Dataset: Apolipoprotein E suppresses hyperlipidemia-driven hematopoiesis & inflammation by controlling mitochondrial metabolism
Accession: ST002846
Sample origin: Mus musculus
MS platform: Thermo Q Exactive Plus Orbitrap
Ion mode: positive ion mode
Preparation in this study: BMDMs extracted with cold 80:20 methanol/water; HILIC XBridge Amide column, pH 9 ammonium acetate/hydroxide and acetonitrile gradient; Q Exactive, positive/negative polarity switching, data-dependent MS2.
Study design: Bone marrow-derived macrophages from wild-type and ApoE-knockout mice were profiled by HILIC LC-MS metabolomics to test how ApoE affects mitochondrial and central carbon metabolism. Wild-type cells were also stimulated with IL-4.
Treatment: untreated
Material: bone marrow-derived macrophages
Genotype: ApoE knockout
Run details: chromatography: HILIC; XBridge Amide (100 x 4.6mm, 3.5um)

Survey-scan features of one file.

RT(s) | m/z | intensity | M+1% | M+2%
271 | 155.1065 | 4.9e4 | - | -
271 | 255.0626 | 4.8e4 | - | -
271 | 200.1643 | 4.5e4 | - | -
271 | 311.8675 | 4.5e4 | - | -
271 | 350.3260 | 4.0e4 | - | -
271 | 241.1431 | 3.9e4 | - | -
271 | 102.0661 | 3.1e4 | - | -
273 | 114.0662 | 1.2e6 | - | -
273 | 228.1956 | 1.2e5 | - | -
273 | 190.1073 | 6.5e4 | - | -
273 | 347.3345 | 5.5e4 | - | -
273 | 267.1564 | 4.8e4 | - | -
275 | 410.8208 | 1.6e5 | - | -
275 | 394.8467 | 1.1e5 | - | -
275 | 96.0637 | 1.0e5 | - | -
275 | 239.0678 | 9.7e4 | - | -
275 | 260.1602 | 5.8e4 | - | -
275 | 479.8244 | 4.2e4 | - | -
276 | 267.1450 | 1.8e5 | - | -
276 | 201.1120 | 1.2e5 | - | -
276 | 113.0709 | 9.6e4 | - | -
276 | 195.1151 | 6.9e4 | - | -
276 | 76.0393 | 6.4e4 | - | -
276 | 314.1707 | 6.2e4 | - | -
276 | 214.2528 | 5.7e4 | - | -
276 | 275.0945 | 5.0e4 | - | -
276 | 87.0552 | 4.6e4 | - | -
276 | 394.3521 | 4.3e4 | - | -
276 | 304.2479 | 4.0e4 | - | -
276 | 129.0658 | 3.4e4 | - | -
276 | 77.0710 | 3.3e4 | - | -
278 | 351.1576 | 2.7e5 | 16 | -
278 | 120.0556 | 1.5e5 | - | -
278 | 259.1651 | 1.0e5 | - | -
278 | 372.3467 | 6.8e4 | - | -
278 | 223.0938 | 6.7e4 | - | -
278 | 374.3623 | 5.4e4 | - | -
278 | 293.1899 | 4.5e4 | - | -
278 | 269.1149 | 3.9e4 | - | -
278 | 194.1387 | 3.7e4 | - | -
278 | 273.1444 | 3.6e4 | - | -
278 | 400.3050 | 3.3e4 | - | -
280 | 148.9933 | 2.2e5 | - | -
280 | 210.0525 | 1.3e5 | - | -
280 | 310.2221 | 3.9e4 | - | -
280 | 104.1070 | 3.6e4 | - | -
282 | 108.0682 | 2.6e5 | - | -
282 | 273.1807 | 2.4e5 | - | -
282 | 194.0786 | 7.9e4 | - | -
282 | 345.2742 | 5.5e4 | - | -
282 | 367.1318 | 4.4e4 | - | -
282 | 198.0525 | 4.3e4 | - | -
282 | 61.0286 | 3.6e4 | - | -
282 | 457.3037 | 3.2e4 | - | -
283 | 164.9672 | 1.1e5 | - | -
283 | 218.1749 | 7.3e4 | - | -
283 | 207.1239 | 6.7e4 | - | -
283 | 345.2009 | 4.9e4 | - | -
283 | 100.0393 | 4.2e4 | - | -
283 | 769.5894 | 4.0e4 | - | -
283 | 488.3575 | 4.0e4 | - | -
283 | 424.3627 | 3.1e4 | - | -
283 | 294.0734 | 2.8e4 | - | -
285 | 301.1757 | 6.9e4 | - | -
285 | 297.2014 | 3.7e4 | - | -
285 | 186.1124 | 3.2e4 | - | -
287 | 346.3311 | 2.3e5 | - | -
287 | 794.6029 | 8.7e4 | - | -
287 | 473.2641 | 7.2e4 | - | -
287 | 286.2486 | 6.7e4 | - | -
287 | 482.0198 | 5.7e4 | - | -
287 | 359.2170 | 4.6e4 | - | -
287 | 330.3362 | 4.5e4 | - | -
287 | 435.1787 | 3.8e4 | - | -
287 | 80.0369 | 3.6e4 | - | -
287 | 79.0416 | 3.3e4 | - | -
287 | 141.0658 | 3.1e4 | - | -
287 | 233.0992 | 3.0e4 | - | -
287 | 108.0556 | 2.9e4 | - | -
289 | 301.1866 | 1.2e5 | - | -
289 | 810.5982 | 1.0e5 | 47 | -
289 | 768.5859 | 8.5e4 | - | -
289 | 732.5517 | 5.5e4 | - | -
289 | 306.1604 | 3.2e4 | - | -
289 | 388.1829 | 2.9e4 | - | -
290 | 760.5823 | 1.2e5 | - | -
290 | 349.1830 | 8.6e4 | - | -
290 | 808.5825 | 7.5e4 | - | -
290 | 134.0712 | 7.1e4 | - | -
290 | 393.2092 | 5.9e4 | - | -
290 | 148.0869 | 3.5e4 | - | -
290 | 301.1622 | 3.2e4 | - | -
292 | 365.1567 | 1.2e5 | 24 | -
292 | 409.1831 | 9.5e4 | - | -
292 | 453.2092 | 7.3e4 | - | -
292 | 314.3414 | 6.5e4 | - | -
292 | 282.8507 | 4.7e4 | - | -
292 | 795.6062 | 4.1e4 | - | -
294 | 782.5667 | 1.2e5 | 57 | -
294 | 497.2355 | 5.6e4 | - | -
294 | 99.0552 | 5.4e4 | - | -
294 | 541.2618 | 4.0e4 | - | -
294 | 750.5409 | 3.9e4 | - | -
294 | 181.1698 | 3.0e4 | - | -
294 | 181.0148 | 2.8e4 | - | -
295 | 724.5256 | 6.7e4 | - | -
295 | 786.5976 | 6.1e4 | - | -
295 | 758.5659 | 3.8e4 | - | -
297 | 153.0901 | 5.7e4 | - | -
297 | 197.8732 | 5.4e4 | - | -
297 | 437.2351 | 4.3e4 | - | -
297 | 298.8245 | 3.6e4 | - | -
297 | 213.8471 | 3.6e4 | - | -
297 | 247.0706 | 3.5e4 | - | -
297 | 132.1212 | 2.7e4 | - | -
299 | 245.1149 | 3.9e4 | - | -
299 | 133.0760 | 3.7e4 | - | -
299 | 447.3464 | 3.2e4 | - | -
299 | 199.8705 | 3.1e4 | - | -
301 | 86.0236 | 3.6e4 | - | -
302 | 83.0578 | 1.2e5 | - | -
302 | 181.8992 | 5.4e4 | - | -
302 | 426.3572 | 4.6e4 | - | -
302 | 319.1149 | 3.3e4 | - | -
302 | 425.1355 | 3.2e4 | - | -
302 | 733.5533 | 2.9e4 | - | -
302 | 725.5285 | 2.7e4 | - | -
304 | 299.1826 | 2.7e4 | - | -
306 | 79.0291 | 5.4e5 | 5 | -
306 | 266.1725 | 1.2e5 | - | -
306 | 400.3415 | 1.0e5 | - | -
306 | 303.0965 | 6.5e4 | - | -
306 | 235.0342 | 4.8e4 | - | -
306 | 82.0417 | 4.6e4 | - | -
306 | 530.2876 | 4.5e4 | - | -
306 | 809.5861 | 4.4e4 | - | -
306 | 398.2408 | 3.6e4 | - | -
306 | 304.2997 | 3.2e4 | - | -
306 | 309.1099 | 2.9e4 | - | -
307 | 176.0706 | 4.9e4 | - | -
307 | 129.0658 | 3.0e4 | - | -
311 | 319.0703 | 3.1e4 | - | -
313 | 112.8957 | 3.6e5 | - | -
313 | 335.1057 | 3.1e5 | 21 | -
313 | 352.1323 | 1.1e5 | 35 | -
313 | 114.8925 | 1.0e5 | - | -
313 | 373.0613 | 8.6e4 | - | -
313 | 286.3103 | 7.4e4 | - | -
313 | 170.0753 | 6.0e4 | - | -
313 | 761.5854 | 5.5e4 | - | -
313 | 170.0887 | 5.4e4 | - | -
313 | 281.1724 | 5.2e4 | - | -
313 | 81.0471 | 5.1e4 | - | -
313 | 170.0730 | 4.8e4 | - | -
313 | 358.3675 | 4.3e4 | - | -
313 | 274.2739 | 4.0e4 | - | -
313 | 315.0577 | 3.7e4 | - | -
313 | 318.2271 | 3.3e4 | - | -
313 | 235.0532 | 2.8e4 | - | -
314 | 136.9402 | 1.0e6 | - | -
314 | 233.0550 | 3.7e5 | - | -
314 | 152.0706 | 3.1e5 | - | -
314 | 84.0573 | 1.1e5 | - | -
314 | 331.0606 | 8.9e4 | - | -
314 | 285.1308 | 4.6e4 | - | -
314 | 703.5725 | 4.2e4 | - | -
314 | 395.0432 | 3.5e4 | - | -
314 | 132.1212 | 2.8e4 | - | -
316 | 217.0810 | 2.2e5 | - | -
316 | 249.0289 | 1.4e5 | - | -
316 | 838.5558 | 8.5e4 | 49 | -
316 | 267.1201 | 8.3e4 | - | -
316 | 134.0600 | 6.8e4 | - | -
316 | 357.0873 | 6.0e4 | - | -
316 | 840.5695 | 5.8e4 | - | -
316 | 701.5567 | 3.9e4 | - | -
316 | 124.0757 | 2.9e4 | - | -
318 | 812.5412 | 1.1e5 | 49 | -
318 | 836.5403 | 8.8e4 | 48 | -
318 | 212.1182 | 4.1e4 | - | -
318 | 219.0604 | 2.7e4 | - | -
320 | 138.9383 | 1.7e5 | - | -
320 | 234.9171 | 5.8e4 | - | -
320 | 372.3103 | 5.6e4 | - | -
320 | 414.2147 | 4.0e4 | - | -
320 | 274.2375 | 4.0e4 | - | -
320 | 234.0583 | 3.9e4 | - | -
320 | 295.0940 | 3.7e4 | - | -
320 | 289.0809 | 3.6e4 | - | -
320 | 219.1740 | 3.5e4 | - | -
320 | 241.1182 | 3.3e4 | - | -
320 | 788.5401 | 3.2e4 | - | -
320 | 176.1434 | 3.2e4 | - | -
320 | 205.0810 | 3.1e4 | - | -
320 | 339.1565 | 3.0e4 | - | -
320 | 121.9696 | 2.8e4 | - | -
320 | 276.2168 | 2.8e4 | - | -
321 | 253.1048 | 2.9e4 | - | -
321 | 790.5552 | 2.8e4 | - | -
323 | 102.0662 | 2.9e4 | - | -
325 | 197.0396 | 3.5e4 | - | -
325 | 189.0576 | 3.2e4 | - | -
326 | 158.8431 | 9.6e4 | - | -
326 | 302.3050 | 5.9e4 | - | -
326 | 466.3285 | 5.8e4 | - | -
326 | 253.1410 | 5.0e4 | - | -
326 | 315.1411 | 4.2e4 | - | -
326 | 269.1149 | 4.2e4 | - | -
326 | 126.0219 | 4.0e4 | - | -
326 | 876.5565 | 3.9e4 | - | -
326 | 144.0655 | 3.3e4 | - | -
326 | 283.1304 | 3.3e4 | - | -
326 | 157.9741 | 3.2e4 | - | -
326 | 281.0787 | 3.0e4 | - | -
328 | 524.3709 | 9.1e5 | 26 | -
328 | 219.0393 | 2.1e5 | - | -
328 | 522.3552 | 2.0e5 | 35 | -
328 | 544.3394 | 1.1e5 | - | -
328 | 546.3533 | 8.6e4 | 41 | -
328 | 235.0132 | 8.2e4 | - | -
328 | 245.0995 | 6.4e4 | - | -
328 | 213.1483 | 6.2e4 | - | -
328 | 562.3261 | 6.1e4 | - | -
328 | 402.0975 | 5.8e4 | - | -
328 | 386.1235 | 4.4e4 | - | -
328 | 269.0785 | 3.1e4 | - | -
328 | 247.2096 | 3.0e4 | - | -
328 | 299.1460 | 3.0e4 | - | -
328 | 257.1366 | 2.9e4 | - | -
328 | 226.0478 | 2.8e4 | - | -
328 | 178.1226 | 2.7e4 | - | -
330 | 281.0896 | 2.6e5 | 16 | -
330 | 168.0655 | 1.7e5 | - | -
330 | 142.8692 | 8.7e4 | - | -
330 | 510.3551 | 8.0e4 | - | -
330 | 267.0062 | 5.7e4 | - | -
330 | 161.0920 | 4.9e4 | - | -
330 | 266.1960 | 4.7e4 | - | -
330 | 150.0550 | 3.9e4 | - | -
330 | 267.1565 | 3.5e4 | - | -
330 | 126.8953 | 3.4e4 | - | -
330 | 359.1240 | 3.1e4 | - | -
330 | 249.0862 | 3.0e4 | - | -
330 | 315.1777 | 2.9e4 | - | -
330 | 276.1441 | 2.8e4 | - | -
332 | 239.1753 | 1.0e6 | - | -
332 | 203.0653 | 1.5e5 | - | -
332 | 438.2975 | 1.1e5 | - | -
332 | 534.2953 | 9.7e4 | - | -
332 | 331.1724 | 8.6e4 | - | -
332 | 140.8712 | 8.1e4 | - | -
332 | 251.0445 | 6.3e4 | - | -
332 | 239.9775 | 6.1e4 | - | -
332 | 301.2847 | 6.0e4 | - | -
332 | 243.0992 | 6.0e4 | - | -
332 | 508.3753 | 5.3e4 | - | -
332 | 202.9941 | 5.1e4 | - | -
332 | 83.0638 | 4.9e4 | - | -
332 | 315.0868 | 4.6e4 | - | -
332 | 221.0185 | 4.5e4 | - | -
332 | 139.0179 | 4.0e4 | - | -
332 | 278.1057 | 3.7e4 | - | -
332 | 105.0658 | 3.4e4 | - | -
332 | 241.0255 | 3.3e4 | - | -
332 | 108.0556 | 3.3e4 | - | -
332 | 325.1981 | 3.1e4 | - | -
332 | 249.1695 | 3.1e4 | - | -
332 | 343.1719 | 3.0e4 | - | -
332 | 60.0640 | 2.8e4 | - | -
333 | 202.9692 | 3.1e5 | - | -
333 | 309.1264 | 2.9e5 | - | -
333 | 218.9431 | 2.6e5 | - | -
333 | 246.2063 | 1.9e5 | - | -
333 | 265.1159 | 1.2e5 | - | -
333 | 235.0706 | 1.2e5 | - | -
333 | 518.3211 | 1.1e5 | - | -
333 | 156.8452 | 9.6e4 | - | -
333 | 271.1516 | 7.7e4 | - | -
333 | 285.1670 | 6.0e4 | - | -
333 | 251.0774 | 5.8e4 | - | -
333 | 200.0045 | 5.4e4 | - | -
333 | 287.1238 | 4.9e4 | - | -
333 | 216.1594 | 4.5e4 | - | -
333 | 530.3238 | 4.3e4 | - | -
333 | 475.3248 | 4.3e4 | - | -
333 | 296.9278 | 3.5e4 | - | -
333 | 268.1310 | 3.4e4 | - | -
333 | 419.3151 | 3.3e4 | - | -
333 | 289.0332 | 3.3e4 | - | -
333 | 301.1622 | 3.1e4 | - | -
333 | 301.1410 | 2.9e4 | - | -
333 | 373.1826 | 2.8e4 | - | -
333 | 137.9435 | 2.7e4 | - | -
335 | 104.9923 | 1.1e6 | 2 | -
335 | 146.0188 | 5.1e5 | - | -
335 | 186.9953 | 2.8e5 | - | -
335 | 502.2926 | 2.8e5 | 29 | -
335 | 252.1594 | 2.1e5 | - | -
335 | 482.3600 | 2.0e5 | - | -
335 | 482.3240 | 1.8e5 | 21 | -
335 | 84.0574 | 1.1e5 | - | -
335 | 205.0237 | 1.1e5 | - | -
335 | 376.3317 | 1.0e5 | - | -
335 | 219.0966 | 1.0e5 | - | -
335 | 345.1880 | 8.5e4 | - | -
335 | 284.9721 | 7.0e4 | - | -
335 | 247.0038 | 6.6e4 | - | -
335 | 494.3238 | 6.6e4 | - | -
335 | 207.0029 | 6.4e4 | - | -
335 | 528.3088 | 6.3e4 | - | -
335 | 247.0342 | 5.4e4 | - | -
335 | 220.9975 | 4.8e4 | - | -
335 | 220.9413 | 4.3e4 | - | -
335 | 150.1277 | 4.2e4 | - | -
335 | 231.0393 | 3.9e4 | - | -
335 | 304.2480 | 3.9e4 | - | -
335 | 261.0499 | 3.6e4 | - | -
335 | 282.9799 | 3.5e4 | - | -
335 | 302.1964 | 3.4e4 | - | -
335 | 245.0759 | 3.1e4 | - | -
335 | 244.2270 | 3.1e4 | - | -
335 | 227.1041 | 2.9e4 | - | -
337 | 161.9927 | 5.6e4 | - | -
337 | 134.0812 | 5.5e4 | - | -
337 | 180.9783 | 4.8e4 | - | -
337 | 153.0633 | 4.8e4 | - | -
337 | 81.0473 | 4.1e4 | - | -
337 | 231.1590 | 3.8e4 | - | -
338 | 202.1880 | 9.8e4 | - | -
338 | 480.3078 | 4.5e4 | - | -
338 | 229.0810 | 3.0e4 | - | -
340 | 122.9643 | 9.6e4 | - | -
340 | 262.9814 | 6.0e4 | - | -
340 | 239.0079 | 4.0e4 | - | -
340 | 204.1230 | 3.9e4 | - | -
340 | 300.9461 | 3.8e4 | - | -
340 | 294.9290 | 3.7e4 | - | -
340 | 198.0106 | 3.5e4 | - | -
340 | 225.0524 | 3.4e4 | - | -
340 | 191.0654 | 3.2e4 | - | -
340 | 242.0528 | 2.8e4 | - | -
340 | 232.1905 | 2.8e4 | - | -
342 | 222.0050 | 4.0e5 | 7 | -
342 | 287.1463 | 2.1e5 | - | -
342 | 454.2925 | 6.4e4 | - | -
342 | 181.1083 | 6.2e4 | - | -
342 | 121.9744 | 5.9e4 | - | -
342 | 203.1783 | 5.9e4 | - | -
342 | 196.9523 | 5.7e4 | - | -
342 | 268.9981 | 5.2e4 | - | -
342 | 207.0393 | 4.7e4 | - | -
342 | 245.0550 | 4.4e4 | - | -
342 | 303.1201 | 4.4e4 | - | -
342 | 231.0601 | 4.4e4 | - | -
342 | 211.1188 | 4.2e4 | - | -
342 | 185.0590 | 4.2e4 | - | -
342 | 82.9449 | 4.1e4 | - | -
342 | 150.0583 | 3.7e4 | - | -
342 | 191.0290 | 3.2e4 | - | -
343 | 202.1708 | 1.2e5 | - | -
343 | 206.0273 | 1.2e5 | - | -
343 | 278.9558 | 1.0e5 | - | -
343 | 166.0544 | 6.0e4 | - | -
343 | 185.0213 | 5.6e4 | - | -
343 | 262.9779 | 5.4e4 | - | -
343 | 360.2012 | 4.9e4 | - | -
345 | 167.0928 | 9.6e5 | 7 | -
345 | 207.0781 | 4.8e4 | - | -
347 | 641.7380 | 1.9e5 | - | -
347 | 631.8436 | 1.4e5 | - | -
347 | 646.2966 | 1.2e5 | 94 | -
347 | 646.7413 | 9.8e4 | - | -
347 | 686.4294 | 8.4e4 | - | -
347 | 686.3062 | 8.0e4 | - | -
347 | 713.9466 | 8.0e4 | - | -
347 | 714.0735 | 7.8e4 | - | -
347 | 697.4376 | 7.6e4 | 112 | -
347 | 692.1842 | 6.8e4 | - | -
349 | 685.5407 | 3.1e5 | 68 | -
349 | 685.6534 | 2.9e5 | - | -
349 | 680.8723 | 2.9e5 | - | -
349 | 690.5449 | 2.8e5 | - | -
349 | 649.8097 | 2.8e5 | - | -
349 | 656.1906 | 2.7e5 | 64 | -
349 | 675.7575 | 2.7e5 | 63 | -
349 | 670.9784 | 2.7e5 | - | -
349 | 675.8696 | 2.6e5 | - | -
349 | 670.8668 | 2.6e5 | 79 | -
349 | 700.3282 | 2.5e5 | - | -
349 | 666.0858 | 2.5e5 | - | -
349 | 661.1945 | 2.4e5 | - | -
349 | 700.4401 | 2.4e5 | - | -
349 | 656.3018 | 2.4e5 | - | -
349 | 651.1887 | 2.2e5 | 83 | -
349 | 651.4113 | 2.1e5 | 38 | -
349 | 661.0831 | 2.0e5 | 86 | -
349 | 665.9756 | 2.0e5 | 71 | -
349 | 660.9711 | 2.0e5 | 104 | -
349 | 710.2229 | 2.0e5 | - | -
349 | 695.3260 | 2.0e5 | 77 | -
